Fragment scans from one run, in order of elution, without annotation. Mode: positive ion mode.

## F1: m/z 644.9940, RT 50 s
mz,intensity
292.8478,48
301.9330,50
349.1715,50
425.8159,67
455.7241,50
455.8805,58
470.4322,71
471.0363,48
532.7797,48
548.2953,100

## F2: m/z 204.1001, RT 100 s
mz,intensity
140.1141,7
143.0834,9
145.9389,6
158.0009,8
163.0203,8
175.0999,7
176.1038,70
177.0946,7
197.0340,10
204.1005,100

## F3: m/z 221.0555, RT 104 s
mz,intensity
81.0654,7
107.0617,6
126.0524,5
132.8722,7
133.0616,5
159.0803,7
186.0833,23
190.0857,6
199.9996,7
221.0583,100

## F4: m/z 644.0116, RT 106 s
mz,intensity
321.2073,11
378.8484,9
455.9898,9
496.8088,9
541.7581,9
594.6959,10
604.8836,10
631.8210,10
641.0085,8
644.0062,100

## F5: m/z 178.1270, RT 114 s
mz,intensity
91.0523,35
112.9514,21
119.0471,100
154.9418,23

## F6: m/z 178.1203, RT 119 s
mz,intensity
105.9794,5
118.0825,6
119.0495,31
136.9269,5
146.9606,9
148.0560,7
150.0134,9
158.9721,7
178.1223,100

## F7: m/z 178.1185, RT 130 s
mz,intensity
86.9723,8
114.9708,9
119.0497,33
154.9423,6
178.1199,100

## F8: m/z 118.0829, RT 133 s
mz,intensity
115.0584,12
118.0853,100

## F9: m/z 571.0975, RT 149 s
mz,intensity
279.0901,11
293.0133,21
301.0721,100
302.0749,13

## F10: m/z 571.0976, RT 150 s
mz,intensity
279.0901,8
293.0139,18
301.0724,100
302.0753,13
303.0716,6

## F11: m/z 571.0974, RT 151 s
mz,intensity
279.0887,5
293.0129,18
301.0729,100
302.0760,15

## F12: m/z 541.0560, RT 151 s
mz,intensity
156.0095,37
271.0306,100
272.0332,11
273.0281,5

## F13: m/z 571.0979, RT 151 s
mz,intensity
293.0130,20
301.0717,100
302.0754,14
303.0697,6

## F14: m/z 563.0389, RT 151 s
mz,intensity
156.0101,11
271.0312,17
279.0898,15
290.0147,8
293.0122,100
294.0163,12
311.0188,8
326.9865,7
344.9995,11
363.0123,10

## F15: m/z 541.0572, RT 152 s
mz,intensity
156.0105,42
271.0307,100
272.0335,11
273.0267,9

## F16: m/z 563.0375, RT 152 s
mz,intensity
156.0113,4
271.0296,17
279.0913,5
280.0947,5
293.0127,100
294.0148,12
295.0061,7
311.0264,7
345.0042,6
363.0092,6

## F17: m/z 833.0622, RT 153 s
mz,intensity
279.0931,5
293.0131,100
294.0143,11
295.0101,8
563.0424,16

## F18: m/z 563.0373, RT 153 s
mz,intensity
193.0214,8
271.0212,12
293.0125,100
294.0138,34
302.0799,7
311.0153,13
344.9998,9
363.0174,11
364.0095,8
494.4872,7

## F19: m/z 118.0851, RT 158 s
mz,intensity
91.0537,9
114.0422,11
118.0845,100

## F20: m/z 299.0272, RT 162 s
mz,intensity
95.0798,9
136.0400,15
137.1257,9
148.0482,11
163.1460,9
170.9911,9
184.0052,58
228.8965,10
283.1654,10
299.0237,100

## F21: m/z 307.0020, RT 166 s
mz,intensity
115.0503,6
132.0140,7
210.0457,11
222.9944,5
238.0896,11
252.0024,6
271.0121,9
285.0236,9
305.0910,8
307.0034,100

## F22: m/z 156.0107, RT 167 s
mz,intensity
92.0478,96
93.0508,5
106.9912,5
108.0426,100
156.0094,51

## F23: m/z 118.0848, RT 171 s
mz,intensity
85.0052,5
91.0513,7
92.0547,7
115.0549,9
118.0835,100

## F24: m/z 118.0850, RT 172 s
mz,intensity
109.8700,4
115.0535,6
116.0054,4
118.0844,100

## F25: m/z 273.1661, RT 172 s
mz,intensity
133.0974,5
145.0649,9
160.9246,5
168.9243,7
172.9538,6
212.9493,8
220.8798,5
231.0757,8
238.0820,7
273.1645,100

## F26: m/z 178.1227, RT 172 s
mz,intensity
91.0599,10
102.9670,7
108.9866,8
119.0462,35
136.9338,8
138.0024,7
144.0603,10
172.9494,6
175.0503,7
178.1201,100

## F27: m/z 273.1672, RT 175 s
mz,intensity
82.9444,7
102.9659,5
139.0509,6
190.9835,7
196.9885,6
220.0353,11
250.9385,14
251.9797,5
254.2461,8
273.1646,100

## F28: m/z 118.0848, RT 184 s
mz,intensity
115.0510,5
118.0840,100

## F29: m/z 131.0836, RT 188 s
mz,intensity
86.0949,10
91.0536,11
99.0023,6
106.9900,7
113.1246,8
113.9600,6
116.0609,22
120.0187,7
129.0685,8
131.0844,100

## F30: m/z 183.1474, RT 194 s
mz,intensity
85.0563,6
97.9679,17
113.9611,12
131.9723,10
141.9631,9
156.1354,100
157.1414,7
159.9704,18
181.0739,6
183.1481,40

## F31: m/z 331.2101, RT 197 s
mz,intensity
212.9284,10
215.1048,9
254.9337,9
260.9109,11
269.8908,9
270.0104,12
307.0232,11
321.0432,15
329.2052,18
331.2095,100

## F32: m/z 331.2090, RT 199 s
mz,intensity
149.0622,2
149.1291,2
160.9783,3
228.8877,2
258.1163,3
259.0836,2
287.0141,3
307.2225,3
329.1935,12
331.2083,100

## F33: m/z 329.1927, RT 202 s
mz,intensity
91.0532,65
135.0825,76
138.0332,55
171.0152,85
173.8985,51
267.9644,53
293.1528,47
294.9512,56
306.1973,65
319.1770,100

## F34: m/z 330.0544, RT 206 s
mz,intensity
156.0086,19
156.0734,37
212.0360,10
230.0465,14
246.1010,9
248.0498,20
306.0615,10
311.0739,41
312.0772,10
330.0568,100

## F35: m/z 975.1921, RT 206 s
mz,intensity
333.0627,10
355.0429,100
356.0490,17
357.0378,5
661.0922,5
665.1154,11
666.1204,5

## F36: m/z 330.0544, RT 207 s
mz,intensity
92.0476,8
108.0423,9
127.0487,9
156.0090,36
156.0747,37
202.0398,8
230.0457,9
311.0784,36
312.0880,9
330.0544,100

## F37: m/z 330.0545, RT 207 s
mz,intensity
108.0385,8
127.0461,9
156.0097,17
156.0767,21
197.8062,7
204.0201,7
218.0211,8
245.1054,13
311.0767,22
330.0556,100

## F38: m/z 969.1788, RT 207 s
mz,intensity
311.0811,18
333.0609,14
355.0454,70
367.0370,24
385.0477,72
386.0484,9
659.0998,100
660.1103,27
661.1080,24
662.1116,12

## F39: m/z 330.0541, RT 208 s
mz,intensity
93.0566,13
156.0107,72
156.0752,28
163.0854,14
180.0060,17
199.0239,13
218.0217,17
230.0467,19
311.0813,40
330.0579,100

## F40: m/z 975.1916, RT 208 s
mz,intensity
333.0623,11
355.0448,100
356.0488,14
357.0434,4
665.1176,11

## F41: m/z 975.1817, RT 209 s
mz,intensity
333.0593,12
334.0671,4
335.0591,8
355.0442,100
356.0461,7
357.0371,6
665.1190,12

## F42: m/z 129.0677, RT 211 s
mz,intensity
97.0068,6
111.9665,4
118.9665,6
129.0685,100

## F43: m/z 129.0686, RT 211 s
mz,intensity
127.0382,10
129.0693,100

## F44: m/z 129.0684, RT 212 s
mz,intensity
106.9907,10
114.9690,19
125.0380,9
126.0451,5
129.0676,100

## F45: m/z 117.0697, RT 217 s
mz,intensity
115.0524,25
117.0691,100

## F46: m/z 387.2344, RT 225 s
mz,intensity
109.0633,10
150.8760,15
175.1056,14
179.0001,13
263.0951,13
288.9387,13
346.0617,11
349.0067,12
385.2162,11
387.2339,100

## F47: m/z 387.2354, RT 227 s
mz,intensity
133.9685,9
211.1012,10
225.0110,10
255.1057,10
269.8069,11
274.0219,9
284.1185,11
370.0295,9
371.2225,17
387.2355,100

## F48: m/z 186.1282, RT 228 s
mz,intensity
77.0041,8
81.0653,10
117.9799,10
127.0944,9
127.9692,8
142.0385,12
143.9640,8
161.9693,11
163.1122,100
181.1255,28

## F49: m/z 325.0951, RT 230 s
mz,intensity
134.0190,8
135.0009,9
142.0595,36
156.0118,16
157.0236,10
259.1104,8
283.0676,8
295.1260,8
312.9346,8
325.0932,100

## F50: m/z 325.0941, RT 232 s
mz,intensity
92.0506,39
95.0505,46
142.0602,100
146.1026,61
178.9296,39
231.0846,42
293.0930,46
297.0815,45
302.0475,53
323.1865,68

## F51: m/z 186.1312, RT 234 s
mz,intensity
81.0688,8
119.9755,7
127.0922,17
131.9678,7
145.1039,7
163.1133,100
164.1154,14
181.1237,38
181.9502,13
186.1294,22

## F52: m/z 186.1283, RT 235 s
mz,intensity
79.0042,9
93.0347,8
122.9957,7
127.0928,26
129.0474,8
145.1031,28
147.1038,11
163.0905,7
163.1134,100
181.1247,43

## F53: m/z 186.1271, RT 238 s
mz,intensity
75.0231,11
99.0631,6
114.0085,6
127.0131,6
127.0939,13
135.0846,6
145.1033,24
163.1138,100
181.1264,18
186.1310,15

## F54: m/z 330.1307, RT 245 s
mz,intensity
125.0984,7
185.0839,6
213.0701,9
247.0956,6
282.0744,15
284.0911,100
285.0943,14
300.0885,9
301.0921,9
309.0648,8

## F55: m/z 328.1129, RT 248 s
mz,intensity
175.0392,10
198.0889,11
199.0941,9
240.0695,16
282.0761,100
283.0759,11
284.0911,25
300.0824,38
301.0882,16
302.0946,11

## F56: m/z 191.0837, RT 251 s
mz,intensity
115.0536,6
119.0819,5
138.0408,10
165.0507,5
165.0747,6
176.0584,5
177.0647,7
186.9626,7
189.0665,28
191.0840,100

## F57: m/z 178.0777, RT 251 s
mz,intensity
119.0544,9
129.0690,6
160.1175,5
167.0133,5
178.0762,100

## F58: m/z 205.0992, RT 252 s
mz,intensity
95.0843,10
119.0778,7
165.0566,12
178.0811,6
189.0654,5
198.9958,8
202.0784,18
203.0831,18
205.0994,100

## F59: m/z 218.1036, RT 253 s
mz,intensity
118.0312,13
151.9330,10
167.0867,11
172.9477,17
173.0824,13
202.0765,56
203.0875,52
204.0902,18
213.0640,11
218.1062,100

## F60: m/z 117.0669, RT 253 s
mz,intensity
115.0530,22
117.0683,100

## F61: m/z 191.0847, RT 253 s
mz,intensity
141.1250,5
159.0515,5
159.0858,5
162.0490,7
167.0344,5
178.9895,4
189.0679,14
191.0822,100

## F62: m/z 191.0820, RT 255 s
mz,intensity
81.0692,6
107.9260,5
165.0661,6
189.0630,9
191.0843,100

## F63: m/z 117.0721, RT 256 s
mz,intensity
115.0572,100

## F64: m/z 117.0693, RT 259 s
mz,intensity
115.0539,18
117.0685,100

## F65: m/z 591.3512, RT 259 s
mz,intensity
191.0836,4
205.0995,6
233.1322,12
278.1887,100
279.1935,24

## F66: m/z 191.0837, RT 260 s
mz,intensity
76.9227,4
87.0633,5
145.1078,5
159.0775,6
165.0702,4
189.0689,14
191.0844,100

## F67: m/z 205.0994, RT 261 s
mz,intensity
83.0198,8
117.0652,8
163.9365,8
176.0583,8
180.9806,8
181.9509,8
190.0728,12
202.0744,12
203.0847,10
205.1016,100

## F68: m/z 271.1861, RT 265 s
mz,intensity
129.0649,10
142.9236,9
149.0945,10
151.1334,8
154.0519,11
185.0791,8
208.0114,9
210.1058,9
239.1528,8
271.1856,100

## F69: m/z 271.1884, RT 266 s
mz,intensity
119.0820,7
136.9753,10
156.0032,7
167.1065,7
187.1403,6
209.0986,9
223.0229,8
251.1076,8
267.1062,6
271.1863,100

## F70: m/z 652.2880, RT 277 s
mz,intensity
143.1573,10
322.1022,100
323.1082,38
324.1035,8
341.9516,10
390.8063,9
413.8511,9
458.8972,9
516.9953,8
556.0084,8

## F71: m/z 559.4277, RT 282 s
mz,intensity
117.0889,100
175.1332,73
423.4107,37
440.8677,30
464.7476,29
503.0587,32
535.7458,34
541.4048,78
542.4099,48
559.4219,53

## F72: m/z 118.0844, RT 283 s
mz,intensity
90.9012,5
116.0725,9
118.0851,100

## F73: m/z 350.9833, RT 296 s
mz,intensity
184.1076,13
212.1076,13
268.0981,100
280.0602,20
292.0946,13
328.0865,15
333.1082,13
334.0931,15
342.1177,57
349.1653,14

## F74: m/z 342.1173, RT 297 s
mz,intensity
184.1090,48
212.1059,19
268.0950,100
269.1006,24
280.0660,10
314.0854,13
316.0839,24
333.1115,21
334.0995,18
342.1164,68

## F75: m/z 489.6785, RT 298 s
mz,intensity
184.1109,10
268.0963,56
269.0989,10
298.0746,15
316.0858,20
328.1016,22
333.1129,23
334.0960,18
342.1170,67
489.6782,100

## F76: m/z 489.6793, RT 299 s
mz,intensity
184.1114,11
268.0965,55
269.1003,10
298.0751,13
316.0857,21
328.1013,21
333.1133,23
334.0969,18
342.1180,56
489.6795,100

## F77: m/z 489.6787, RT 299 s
mz,intensity
184.1114,11
212.1060,11
268.0963,56
298.0744,12
316.0853,19
328.1019,24
333.1130,23
334.0966,17
342.1172,56
489.6791,100

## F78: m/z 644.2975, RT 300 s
mz,intensity
268.0962,100
269.0992,17
314.1378,46
315.1412,9
328.1017,8
333.1136,12
336.1204,63
342.1174,33
489.6785,60
490.1804,30

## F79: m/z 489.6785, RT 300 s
mz,intensity
184.1109,6
268.0956,34
269.0985,6
298.0747,8
316.0856,11
328.1019,14
333.1124,15
334.0963,10
342.1172,36
489.6785,100

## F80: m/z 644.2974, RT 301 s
mz,intensity
268.0959,100
269.0992,16
314.1377,44
328.1019,9
333.1126,13
336.1198,78
342.1169,33
489.6787,56
490.1808,29
490.6818,8

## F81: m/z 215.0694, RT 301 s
mz,intensity
113.9604,85
114.1286,18
128.0476,32
131.9658,25
154.9863,28
184.1134,100
196.1069,28
202.9413,32
211.1998,26
212.1056,23

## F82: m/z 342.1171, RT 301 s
mz,intensity
184.1094,18
212.1062,23
268.0968,100
269.1029,20
314.0852,12
316.0894,12
328.1044,10
333.1123,24
334.0962,9
342.1152,94

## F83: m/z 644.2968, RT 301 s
mz,intensity
268.0962,100
269.0993,18
314.1377,46
315.1411,9
328.1024,9
333.1127,10
336.1201,96
342.1179,30
489.6788,48
490.1812,26

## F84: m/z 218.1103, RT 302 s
mz,intensity
162.0912,10
184.1118,24
185.1158,6
190.0448,13
199.0526,7
204.0646,59
206.0653,11
212.1064,30
213.0648,18
215.0702,100

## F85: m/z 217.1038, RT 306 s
mz,intensity
95.0149,11
143.1695,11
172.0959,14
193.9769,11
203.7730,15
203.8330,12
204.0646,14
204.0889,14
215.0688,62
217.1022,100

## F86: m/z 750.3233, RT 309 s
mz,intensity
134.1012,5
195.0132,6
336.0826,9
336.1208,100
337.0381,7
337.1280,39
340.0667,6
437.1956,21
438.1974,14
577.7114,6

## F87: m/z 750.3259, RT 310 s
mz,intensity
308.0782,4
336.0404,5
336.1188,100
337.1245,21
338.1186,7
404.1833,5
437.1875,37
438.2007,19

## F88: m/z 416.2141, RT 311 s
mz,intensity
91.0532,5
107.0849,6
119.0836,100
120.0862,23
129.0567,4
135.0795,35
227.2542,5
305.1454,4

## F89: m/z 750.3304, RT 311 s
mz,intensity
76.9754,5
117.0710,4
309.0949,5
336.0274,9
336.1230,100
337.1284,25
338.1307,6
437.1944,55
438.1972,13
439.1908,8

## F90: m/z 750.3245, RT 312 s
mz,intensity
210.0571,8
295.0407,10
336.1168,100
337.1229,32
341.2703,10
437.1944,60
437.2857,10
438.2013,40
439.1816,11
499.7004,8

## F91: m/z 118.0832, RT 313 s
mz,intensity
104.9354,5
115.0513,6
118.0842,100

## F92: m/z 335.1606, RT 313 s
mz,intensity
98.9749,98
148.9044,88
166.0057,66
168.8605,71
248.1456,63
271.1469,66
301.2145,66
305.2775,73
308.0979,100
333.1425,66

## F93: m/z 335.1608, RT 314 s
mz,intensity
93.0676,33
181.0886,26
195.1198,28
217.1764,27
231.0758,26
308.0842,34
314.0157,30
319.2357,32
329.9973,29
335.1577,100

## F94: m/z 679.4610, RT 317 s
mz,intensity
136.9743,5
177.1289,5
185.1309,4
217.0653,5
219.0946,4
271.1485,4
336.1264,6
497.0570,5
616.0282,5
679.4641,100

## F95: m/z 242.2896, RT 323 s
mz,intensity
85.1002,100
124.9947,48
155.0811,42
183.0547,52
194.9316,44
225.1202,48
233.1011,50
238.0069,54
240.1157,60
240.2669,44

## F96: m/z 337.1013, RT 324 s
mz,intensity
95.0083,5
97.0657,6
99.1151,6
151.0919,4
186.9507,4
267.2046,4
293.0260,7
308.0894,4
335.1619,55
337.1023,100

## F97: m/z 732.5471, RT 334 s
mz,intensity
117.0908,42
223.0600,29
261.0039,22
435.1436,25
476.0084,24
486.9979,28
569.8543,27
572.8887,24
635.1942,26
732.5396,100

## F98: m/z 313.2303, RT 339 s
mz,intensity
91.0540,9
211.1075,10
212.1033,9
221.0771,13
251.2092,10
256.0726,8
268.0974,44
278.9525,11
295.2363,10
313.2321,100

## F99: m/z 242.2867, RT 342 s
mz,intensity
117.0593,69
127.9668,51
129.0677,94
132.0015,80
159.9632,86
198.0135,69
203.0697,100
220.0486,60

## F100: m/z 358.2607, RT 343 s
mz,intensity
91.0514,52
109.0978,52
161.1017,100
182.9217,61
266.1612,48
288.9218,66
307.1806,48
318.1542,64
328.0209,66
358.2631,95

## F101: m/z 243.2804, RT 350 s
mz,intensity
85.1010,43
160.9919,15
193.1458,17
202.8942,20
221.0751,15
243.2819,100

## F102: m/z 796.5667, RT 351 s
mz,intensity
118.0954,82
236.9008,94
278.8949,71
293.9619,71
589.4623,100
720.1284,91
751.0836,82
756.3311,71
765.1411,71
794.5539,94

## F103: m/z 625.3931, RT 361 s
mz,intensity
245.9345,6
247.9328,8
274.9332,5
331.9556,6
351.9582,4
413.9756,5
540.0024,6
622.0269,100
623.0324,31
625.3937,12

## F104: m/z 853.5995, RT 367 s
mz,intensity
115.0700,9
175.0708,9
353.1003,10
360.3370,9
364.2155,9
375.0530,14
387.2517,12
449.0829,9
780.0394,11
853.5901,100

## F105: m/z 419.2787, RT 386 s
mz,intensity
161.0929,9
165.0751,13
221.0555,8
242.2785,8
251.0412,8
289.0290,8
298.0096,11
374.9893,9
417.2222,14
419.2751,100

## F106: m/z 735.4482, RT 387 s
mz,intensity
218.1525,10
314.9814,9
364.8529,10
376.2522,9
406.9838,9
428.0023,10
670.8623,9
689.4363,17
695.6940,12
735.4540,100

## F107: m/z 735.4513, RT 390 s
mz,intensity
87.0401,7
111.0420,9
359.0815,7
415.1341,9
585.7910,8
687.9431,7
689.4569,14
709.9714,11
731.5005,10
735.4460,100

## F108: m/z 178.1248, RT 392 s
mz,intensity
119.0526,11
131.0870,8
149.0580,5
178.1239,100

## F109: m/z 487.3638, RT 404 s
mz,intensity
230.2599,5
353.2508,5
354.0820,5
363.1579,4
368.2645,6
444.9531,4
445.8054,6
484.8489,8
485.3411,5
487.3618,100

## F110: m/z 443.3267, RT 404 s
mz,intensity
164.9301,76
181.0509,78
200.1539,81
204.1844,68
378.8084,86
381.2996,100
383.0051,70
400.0301,68
441.3719,68
441.4227,70

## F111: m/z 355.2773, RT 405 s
mz,intensity
75.0234,14
107.0549,18
118.0766,15
123.0624,17
129.0730,20
295.2914,16
331.3063,100
332.3086,56
353.1483,17
353.1799,17

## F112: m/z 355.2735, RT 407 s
mz,intensity
75.0234,20
77.0042,17
95.0143,13
313.2903,21
314.0006,12
331.3016,100
332.2815,13
332.3116,27
332.7845,12
353.2572,15

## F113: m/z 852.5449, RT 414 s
mz,intensity
235.1071,34
240.9100,15
242.1313,26
524.4991,26
670.8397,16
736.0048,31
796.9745,16
805.5314,21
808.0306,20
852.5491,100

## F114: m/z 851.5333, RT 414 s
mz,intensity
136.0747,7
159.1240,8
284.2676,7
348.7383,10
486.2825,6
546.3754,8
753.0471,7
805.5381,20
847.5842,14
851.5314,100

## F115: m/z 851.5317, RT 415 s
mz,intensity
87.0411,6
99.9867,6
168.0733,5
203.1245,5
251.0560,5
443.3207,5
717.6015,5
805.5184,8
847.5965,6
851.5342,100

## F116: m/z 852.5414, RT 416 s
mz,intensity
134.1031,23
457.2682,25
540.4067,32
747.1600,22
805.4736,23
805.5214,45
806.5328,58
848.5884,40
848.6672,39
852.5403,100

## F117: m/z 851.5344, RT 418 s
mz,intensity
87.0417,15
164.9267,7
226.8947,7
242.1608,6
255.1532,6
777.8848,7
795.7017,7
831.4400,7
847.5907,16
851.5320,100

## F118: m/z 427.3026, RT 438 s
mz,intensity
101.0598,9
111.1109,10
157.0464,9
259.0423,9
262.8340,8
281.1189,8
319.2946,7
384.7113,10
425.2983,7
427.3027,100

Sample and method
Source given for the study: Homo sapiens
Instrument: maXis
Study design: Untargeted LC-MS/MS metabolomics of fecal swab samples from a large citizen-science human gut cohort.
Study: AmericanGut3K dataset
Keywords: Fecal
